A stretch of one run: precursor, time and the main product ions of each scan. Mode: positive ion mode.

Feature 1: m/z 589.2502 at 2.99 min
peak_mz  intensity
86.0982  5
129.1009  5
136.0743  5
157.1001  4
185.1679  7
187.1106  4
201.1244  6
212.0973  4
215.1081  4
217.1037  4
245.0776  5
305.1636  4
307.0807  16
351.1050  6
357.1794  4
369.1200  9
395.1332  5
457.1734  6
481.2622  20
558.0182  4
571.3115  4
589.2494  100

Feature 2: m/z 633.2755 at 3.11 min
peak_mz  intensity
86.0983  7
129.1006  11
171.0757  5
171.1167  5
186.1250  6
187.1045  7
197.1296  5
201.1261  13
215.1392  6
228.1345  5
230.0770  5
242.1544  6
407.1944  5
457.2295  6
525.2869  20
526.2956  8
631.3495  5
633.2763  100

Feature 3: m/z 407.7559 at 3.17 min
peak_mz  intensity
84.0465  6
84.0825  5
86.0980  12
102.0564  4
120.0816  31
129.1018  9
150.0922  4
166.0892  5
168.1097  5
182.0562  36
183.0571  5
192.0781  6
204.1044  7
210.0880  100
211.0915  12
231.1127  11
249.1229  16
276.1331  5
405.2627  13
406.1654  35

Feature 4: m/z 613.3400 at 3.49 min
peak_mz  intensity
86.0950  9
129.1027  10
136.0763  8
173.1282  6
200.1422  5
215.1048  7
215.1407  8
229.1529  10
258.1476  8
285.1608  5
608.7906  5
613.3419  100

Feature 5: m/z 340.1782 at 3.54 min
peak_mz  intensity
70.0662  40
129.1023  56
189.0424  39
340.1766  100

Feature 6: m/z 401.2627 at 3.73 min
peak_mz  intensity
73.0296  9
80.0524  7
87.0451  7
89.0611  81
102.0693  12
120.0800  8
122.0624  7
133.0866  100
144.0754  34
174.0727  7
175.0943  9
177.1127  32
178.1167  9
196.0861  11
218.1019  18
221.1409  13
233.0678  11
259.1068  11
277.0868  13
321.1234  10
375.2009  12
381.1970  11

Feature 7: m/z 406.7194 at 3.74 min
peak_mz  intensity
86.0960  13
89.0593  28
129.1019  18
133.0852  31
143.0809  11
144.0781  21
177.1125  30
221.1383  8
382.2013  7
406.7179  100

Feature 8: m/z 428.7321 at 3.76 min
peak_mz  intensity
89.0607  22
90.0641  1
133.0861  21
134.0899  3
144.0779  8
166.0886  2
177.1126  15
178.1155  1
217.1046  1
221.1371  4
233.0668  1
287.1475  1
375.2027  1
391.1973  2
425.7218  4
426.2225  3
426.7279  1
427.2156  1
428.7321  100

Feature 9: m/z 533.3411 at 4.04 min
peak_mz  intensity
80.0556  9
87.0468  8
89.0607  93
90.0619  5
102.0678  22
111.0722  6
124.0823  24
131.0681  4
133.0865  100
134.0900  8
144.0764  29
155.1012  13
166.0909  13
177.1121  67
178.1160  5
188.1030  7
221.1385  12
391.1916  6
523.2720  5

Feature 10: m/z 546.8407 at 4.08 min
peak_mz  intensity
80.0551  5
87.0459  9
89.0608  84
102.0688  19
117.0904  5
124.0819  14
129.1016  7
133.0869  100
134.0889  9
136.0769  6
144.0765  20
155.0985  16
166.0897  6
168.1024  5
175.0999  8
177.1116  43
221.1395  16
231.0999  5
239.1508  5
255.2091  8
391.1923  6
532.2704  11

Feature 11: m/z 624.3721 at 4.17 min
peak_mz  intensity
477.9912  4
540.0063  12
558.0173  4
622.0289  100

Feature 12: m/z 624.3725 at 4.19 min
peak_mz  intensity
477.9897  5
540.0060  11
622.0288  100

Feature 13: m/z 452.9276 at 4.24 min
peak_mz  intensity
84.0855  17
89.0591  67
133.0855  100
136.0770  16
156.0765  15
166.0912  21
177.1126  80
226.0942  17
233.0718  16
277.0961  18
404.2882  18
450.2933  23
451.2925  26

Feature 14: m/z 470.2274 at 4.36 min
peak_mz  intensity
89.0613  8
170.0605  8
273.1226  10
345.1432  100
346.1470  26

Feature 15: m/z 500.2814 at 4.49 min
peak_mz  intensity
110.0718  3
261.1119  4
310.1235  4
345.1468  4
380.3308  72
381.3361  26
399.3495  4
500.2783  100

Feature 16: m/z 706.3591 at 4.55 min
peak_mz  intensity
120.0829  8
129.1037  6
173.1317  6
200.1387  5
295.0877  9
314.1030  5
398.1853  5
437.0419  4
458.2074  100
459.2097  34
460.2252  8
582.2723  12
584.2938  7
644.0103  8
706.3568  74

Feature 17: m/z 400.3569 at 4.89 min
peak_mz  intensity
398.3421  25
400.3579  100

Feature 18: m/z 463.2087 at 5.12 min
peak_mz  intensity
461.3225  56
463.2075  100

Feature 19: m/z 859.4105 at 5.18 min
peak_mz  intensity
72.0804  3
87.0445  3
740.4617  5
741.4733  6
761.5109  3
859.4072  100

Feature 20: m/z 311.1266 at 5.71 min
peak_mz  intensity
142.9382  100
145.1004  12
311.1276  22

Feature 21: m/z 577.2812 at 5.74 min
peak_mz  intensity
142.9395  23
311.1268  100
312.1286  15
313.1220  4

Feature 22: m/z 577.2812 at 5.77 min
peak_mz  intensity
142.9391  19
311.1263  100
312.1288  14
313.1243  4

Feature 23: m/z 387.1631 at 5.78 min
peak_mz  intensity
136.9219  100
145.1036  4
147.1162  7
154.9326  45
172.9433  23
190.9544  14
305.1096  20
323.1204  12
325.2517  7
341.1297  23
359.1396  6

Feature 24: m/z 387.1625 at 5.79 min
peak_mz  intensity
136.9221  100
138.9189  6
154.9327  62
172.9428  25
190.9549  11
243.1646  4
305.1101  20
323.1200  21
324.1237  4
341.1305  24
359.1412  4

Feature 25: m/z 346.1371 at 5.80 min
peak_mz  intensity
136.9218  100
154.9321  61
172.9438  25
190.9525  12
305.1059  6
323.1190  5
341.1313  8

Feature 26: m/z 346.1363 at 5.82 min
peak_mz  intensity
136.9223  100
154.9323  43
156.9294  5
172.9433  22
190.9527  8
243.1633  5
323.1187  9

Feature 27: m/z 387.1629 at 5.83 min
peak_mz  intensity
136.9220  100
154.9323  59
172.9429  27
190.9548  9
272.8351  5
305.1107  15
323.1187  20
341.1307  20
359.1406  4

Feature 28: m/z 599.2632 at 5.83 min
peak_mz  intensity
133.0869  7
142.9389  21
311.1269  100
312.1289  15
313.1231  13
599.2620  7

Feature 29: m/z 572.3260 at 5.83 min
peak_mz  intensity
89.0613  9
120.9569  56
133.0857  6
142.9390  24
259.2061  9
289.1444  100
290.1468  13
291.1394  4
311.1262  77
522.3072  16
522.8148  7
569.3215  5

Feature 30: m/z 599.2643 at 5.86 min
peak_mz  intensity
142.9387  19
311.1263  100
312.1285  14
313.1257  14
329.1363  7
599.2626  7

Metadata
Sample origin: Homo sapiens
MS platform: maXis
Preparation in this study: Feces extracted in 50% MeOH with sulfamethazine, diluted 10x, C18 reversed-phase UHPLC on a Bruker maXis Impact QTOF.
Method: C18 RP-UHPLC, Bruker maXis Impact
Extract: 50% methanol
Clinical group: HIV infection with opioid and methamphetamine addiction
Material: feces
Treatment: with buffer
Data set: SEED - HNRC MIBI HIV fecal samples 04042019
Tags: CMI, SEED, HIV, fecal, Human
